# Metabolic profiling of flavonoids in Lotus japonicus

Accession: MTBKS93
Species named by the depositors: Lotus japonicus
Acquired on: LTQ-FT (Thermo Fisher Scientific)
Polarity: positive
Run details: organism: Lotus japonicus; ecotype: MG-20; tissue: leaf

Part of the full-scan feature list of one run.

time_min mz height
0.22 253.2213 3.5e4
0.23 294.2696 1.7e4
0.34 308.2709 2.7e4
0.43 250.2104 4.4e4
0.48 322.2965 3.9e4
0.48 609.2690 1.7e4
0.56 253.2213 3.7e4
0.59 308.2709 2.6e4
0.61 469.3470 2.2e4
0.62 250.2104 4.4e4
0.67 308.2709 2.4e4
0.69 253.2213 3.3e4
0.70 322.2965 4.0e4
0.73 469.3470 2.3e4
0.76 378.0310 2.0e4
0.81 253.2213 3.4e4
0.86 272.1924 2.7e4
0.88 253.2213 3.8e4
0.89 308.2709 2.7e4
0.94 376.0341 2.4e4
1.00 322.2965 4.6e4
1.16 253.2213 3.7e4
1.16 272.1925 2.6e4
1.25 250.2104 4.1e4
1.28 469.3472 2.2e4
1.35 308.2709 2.4e4
1.44 250.2104 4.0e4
1.49 378.0311 2.0e4
1.54 308.2709 2.3e4
1.65 272.1925 2.3e4
1.75 267.2371 2.5e4
1.77 280.2494 1.6e4
1.80 250.2104 3.8e4
1.85 322.2965 3.7e4
1.90 253.2213 2.8e4
1.96 250.2104 3.7e4
1.96 267.2370 2.3e4
2.06 322.2965 3.7e4
2.06 253.2213 3.1e4
2.09 250.2104 3.7e4
2.13 391.2860 1.9e4
2.14 469.3471 1.7e4
2.25 250.2104 3.7e4
2.32 267.2370 2.0e4
2.32 272.1924 1.8e4
2.35 322.2965 3.2e4
2.41 250.2104 3.8e4
2.43 322.2965 3.0e4
2.52 253.2213 2.2e4
2.52 376.0341 1.6e4
2.56 250.2104 3.7e4
2.61 322.2965 3.4e4
2.69 376.0341 1.6e4
2.86 253.2213 2.4e4
2.96 308.2709 1.5e4
2.99 322.2965 3.4e4
3.08 267.2370 1.9e4
3.13 322.2965 2.8e4
3.13 272.1924 1.5e4
3.18 253.2213 2.3e4
3.28 250.2104 3.6e4
3.41 250.2104 3.5e4
3.41 272.1924 1.6e4
3.63 250.2104 3.5e4
3.63 322.2965 3.2e4
3.72 391.2859 2.1e4
3.88 250.2104 3.5e4
4.02 250.2104 3.7e4
4.04 674.1341 2.0e4
4.06 253.2213 2.2e4
4.09 272.1924 1.6e4
4.12 322.2965 2.8e4
4.17 250.2104 3.3e4
4.20 253.2213 1.9e4
4.33 250.2103 3.5e4
4.48 265.1458 2.4e4
4.48 272.1924 1.7e4
4.55 265.1458 2.6e4
4.55 253.2213 1.6e4
4.61 250.2104 3.4e4
4.63 295.2684 1.0e5
4.71 333.1596 5.9e4
4.71 296.9714 2.8e4
4.71 553.2639 2.1e4
4.72 280.9942 4.0e4
4.72 255.9450 3.1e4
4.77 570.3279 2.8e4
4.77 253.2213 2.2e4
4.77 320.9385 1.8e4
4.82 294.2595 2.8e4
4.85 291.1127 5.2e4
4.86 273.9558 2.6e4
4.88 812.9954 2.1e4
4.88 815.9960 1.6e4
4.89 265.0166 3.6e4
4.93 266.2337 5.4e4
4.93 520.3981 4.3e4
4.96 257.9782 5.7e4
4.96 507.8736 2.0e4
4.96 529.3849 1.6e4
4.97 341.4378 6.2e4
4.97 362.4527 2.4e4
4.97 353.9624 2.2e4
4.97 471.8981 2.2e4
4.97 562.2063 2.2e4
4.97 280.9916 2.1e4
4.97 645.8213 2.1e4
4.97 391.4381 1.9e4
4.97 491.9104 1.7e4
4.97 518.8864 1.7e4
4.97 483.9071 1.6e4
4.99 499.8847 6.2e4
4.99 455.4188 5.7e4
4.99 291.1127 5.7e4
4.99 629.8437 4.1e4
4.99 342.9776 2.1e4
4.99 312.0254 1.9e4
4.99 276.4586 1.6e4
4.99 473.3927 1.6e4
5.00 536.3759 5.3e4
5.00 273.9558 4.6e4
5.00 369.9261 3.3e4
5.00 572.8530 3.2e4
5.00 564.8639 3.0e4
5.00 463.9091 3.0e4
5.00 593.3667 2.8e4
5.00 484.9809 2.4e4
5.00 818.9865 2.2e4
5.00 427.4323 2.2e4
5.00 556.8893 2.1e4
5.00 532.5618 2.0e4
5.00 398.9297 1.9e4
5.00 530.3834 1.7e4
5.02 528.3869 9.0e4
5.02 471.3964 8.1e4
5.02 271.1891 7.8e4
5.02 385.9037 6.8e4
5.02 390.4395 5.9e4
5.02 410.9528 5.2e4
5.02 816.9894 4.6e4
5.02 515.8623 4.4e4
5.02 418.9417 3.6e4
5.02 431.9094 2.6e4
5.02 601.3554 1.9e4
5.02 406.9185 1.9e4
5.03 406.4170 9.1e4
5.03 814.9927 4.5e4
5.03 301.9509 4.4e4
5.05 333.4490 5.2e4
5.05 334.1632 2.8e4
5.05 275.1351 1.7e4
5.06 531.3646 3.6e4
5.06 348.9517 2.2e4
5.08 265.0166 7.7e4
5.08 317.1821 4.9e4
5.09 356.9406 8.7e4
5.09 534.3433 2.5e4
5.11 255.4842 4.0e4
5.11 497.8663 2.9e4
5.11 469.3639 1.6e4
5.12 424.8980 4.8e4
5.12 367.9076 4.8e4
5.12 416.9091 3.8e4
5.12 391.3992 3.0e4
5.12 456.3787 2.3e4
5.14 323.4417 9.8e4
5.14 348.9340 7.5e4
5.14 359.9188 4.5e4
5.14 427.5608 1.7e4
5.15 432.8868 9.2e4
5.15 388.4210 5.6e4
5.15 315.4528 4.3e4
5.15 380.4321 3.4e4
5.15 279.4367 2.8e4
5.15 546.8681 1.7e4
5.17 299.9501 4.4e4
5.18 320.4635 6.1e4
5.18 271.4479 3.2e4
5.18 291.9613 3.0e4
5.18 562.8458 2.2e4
5.18 312.4746 1.7e4
5.20 317.1821 4.8e4
5.20 489.8775 2.9e4
5.21 531.3653 4.2e4
5.21 258.9233 2.9e4
5.21 393.4178 1.8e4
5.21 483.9867 1.8e4
5.21 385.4429 1.7e4
5.23 421.9200 5.1e4
5.23 341.4377 5.0e4
5.23 466.3858 3.3e4
5.23 494.8880 2.3e4
5.23 599.3235 1.6e4
5.24 429.9087 6.9e4
5.24 474.3746 3.6e4
5.24 539.3541 2.8e4
5.26 257.9781 6.9e4
5.26 271.1891 4.8e4
5.26 409.3954 3.5e4
5.26 401.4066 3.3e4
